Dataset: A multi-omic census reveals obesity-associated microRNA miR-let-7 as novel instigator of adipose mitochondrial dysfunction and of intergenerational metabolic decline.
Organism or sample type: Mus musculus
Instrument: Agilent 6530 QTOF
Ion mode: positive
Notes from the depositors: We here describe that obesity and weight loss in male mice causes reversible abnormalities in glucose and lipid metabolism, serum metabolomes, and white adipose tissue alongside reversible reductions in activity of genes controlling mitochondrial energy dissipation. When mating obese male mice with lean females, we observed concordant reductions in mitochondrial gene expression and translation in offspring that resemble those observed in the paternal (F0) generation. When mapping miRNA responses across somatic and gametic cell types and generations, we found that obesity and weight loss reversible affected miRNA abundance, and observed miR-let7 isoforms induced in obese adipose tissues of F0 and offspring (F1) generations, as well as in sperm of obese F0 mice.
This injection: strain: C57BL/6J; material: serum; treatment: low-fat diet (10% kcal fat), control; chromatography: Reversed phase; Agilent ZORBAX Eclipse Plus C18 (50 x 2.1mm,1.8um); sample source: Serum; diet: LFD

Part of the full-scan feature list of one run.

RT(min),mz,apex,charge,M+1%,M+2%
1.91,165.053,7.5e2,-,-,-
1.91,217.990,7.1e2,-,-,-
1.91,43.019,2.8e3,-,-,-
1.91,359.088,1.9e3,-,-,-
1.91,185.040,1.9e3,-,-,-
1.91,182.030,1.7e3,-,-,-
1.91,69.034,1.3e3,-,-,-
1.91,134.027,1.1e3,-,-,-
1.91,142.954,1.1e3,-,-,-
1.91,367.066,1.1e3,-,-,-
1.91,124.031,9.6e2,-,-,-
1.91,105.013,9.6e2,-,-,-
1.91,174.954,9.0e2,-,-,-
1.91,139.963,8.5e2,-,-,-
1.91,395.059,6.9e2,-,-,-
1.92,121.140,3.7e3,-,-,-
1.92,145.049,3.4e3,-,-,-
1.92,262.017,3.3e3,-,-,-
1.92,189.011,2.2e3,-,-,-
1.92,285.005,1.8e3,-,-,-
1.92,231.072,1.5e3,-,-,-
1.92,335.120,1.1e3,-,-,-
1.92,45.034,8.0e2,-,-,-
1.92,115.028,7.3e2,-,-,-
1.92,173.028,7.2e2,-,-,-
1.92,413.121,6.9e2,-,-,-
1.93,61.008,3.3e3,-,-,-
1.93,269.031,2.0e3,-,-,-
1.93,184.029,1.6e3,-,-,-
1.93,309.075,7.0e2,-,-,-
1.93,97.971,2.1e3,-,-,-
1.93,164.993,1.1e3,-,-,-
1.93,174.957,1.0e3,-,-,-
1.94,189.008,2.3e3,-,-,-
1.94,98.984,1.6e3,-,-,-
1.94,188.050,1.2e3,-,-,-
1.94,130.049,1.1e3,-,-,-
1.94,263.070,1.0e3,-,-,-
1.94,203.970,9.2e2,-,-,-
1.95,175.018,2.1e3,-,-,-
